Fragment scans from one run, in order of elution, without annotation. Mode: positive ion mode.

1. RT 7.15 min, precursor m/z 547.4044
80.946 46
88.039 67
110.108 63
135.019 61
187.992 61
216.917 61
268.263 43
269.157 39
284.811 100
305.117 37
305.135 50
306.148 76
321.915 31
323.151 48
343.048 35
346.173 52
437.198 69
450.858 46
499.404 33
508.960 48
545.289 44
545.399 93

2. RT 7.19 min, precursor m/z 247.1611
124.087 100
125.088 10
148.087 4
206.140 3
247.163 13

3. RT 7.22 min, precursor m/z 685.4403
162.996 2
177.089 2
193.088 2
208.888 2
216.926 2
257.947 3
267.014 2
281.050 2
284.908 2
299.059 2
303.826 2
341.016 2
402.747 3
443.911 2
482.786 2
495.401 2
495.777 2
523.470 2
529.373 2
559.322 2
620.720 2
623.110 2
628.908 2
630.401 2
655.485 2
674.469 3
683.428 5
685.436 100

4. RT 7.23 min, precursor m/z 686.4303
158.962 3
160.035 4
169.114 2
184.982 4
205.046 4
216.928 6
217.191 3
218.919 4
226.953 2
230.988 3
306.887 3
317.209 12
340.064 3
343.318 5
406.335 3
446.117 3
452.829 4
480.213 3
489.858 5
490.982 2
520.311 4
615.876 3
641.552 2
655.465 4
664.999 3
683.420 4
684.194 3
686.438 100

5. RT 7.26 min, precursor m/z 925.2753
147.068 21
221.087 33
223.063 26
248.995 16
262.187 24
266.997 18
300.088 20
341.021 22
342.012 26
355.071 61
356.080 66
357.067 44
359.031 28
360.025 18
371.103 100
372.106 92
373.093 37
374.125 17
420.879 23
429.085 34
430.091 26
431.104 20
445.123 78
446.125 48
448.119 29
588.811 22
882.478 22
890.222 17

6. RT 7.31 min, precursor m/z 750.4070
83.084 13
216.919 15
218.919 18
226.956 8
251.083 8
253.069 8
369.227 15
375.816 11
398.835 7
404.904 6
412.865 9
451.786 12
509.247 8
612.920 15
624.312 7
639.947 8
653.325 9
658.505 7
693.310 7
709.308 7
709.382 100
710.381 86
711.378 79
712.389 24
712.514 9
713.387 17
747.391 8
748.484 7

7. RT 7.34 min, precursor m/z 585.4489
80.949 11
101.069 10
107.964 9
140.057 11
157.957 6
180.893 10
208.894 10
252.886 11
274.919 7
282.275 6
299.312 11
307.031 12
316.763 7
330.147 8
335.184 8
349.953 11
353.917 6
416.966 7
483.380 14
519.387 9
537.559 9
582.548 11
583.257 6
583.356 12
585.445 100

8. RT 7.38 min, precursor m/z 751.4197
132.095 9
217.959 9
251.180 11
260.883 11
310.028 11
315.119 11
333.078 13
380.937 10
405.316 11
452.893 9
455.004 9
472.153 11
560.981 10
599.248 10
631.794 10
638.291 13
655.321 11
693.334 11
694.358 25
695.337 10
709.310 10
709.382 100
710.364 40
711.324 12
711.381 69
712.401 29
713.333 9
713.386 24

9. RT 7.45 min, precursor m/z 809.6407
86.095 3
125.002 5
146.981 13
158.965 4
184.075 100
392.386 3
410.841 4
431.060 4
603.523 4
616.833 3
625.531 12
626.517 8
626.581 9
627.578 4
628.547 4
750.576 7
807.575 5
809.649 17

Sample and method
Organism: Homo sapiens
Mass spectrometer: maXis
Preparation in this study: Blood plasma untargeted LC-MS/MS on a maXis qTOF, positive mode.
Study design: Human blood plasma was collected over time after a dose of probe drugs (omeprazole, dextromethorphan, caffeine, midazolam) before and after antibiotic treatment to test how the gut microbiome affects drug metabolism. The data also serve to test ion identity networking.
Sample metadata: time: 030 min after dosing; method: LC-MS/MS positive mode maXis; material: blood plasma; clinical group: after antibiotics; treatment: probe drugs (omeprazole, dextromethorphan, caffeine, midazolam)
Study: INN - Drug Metabolism Blood
MassIVE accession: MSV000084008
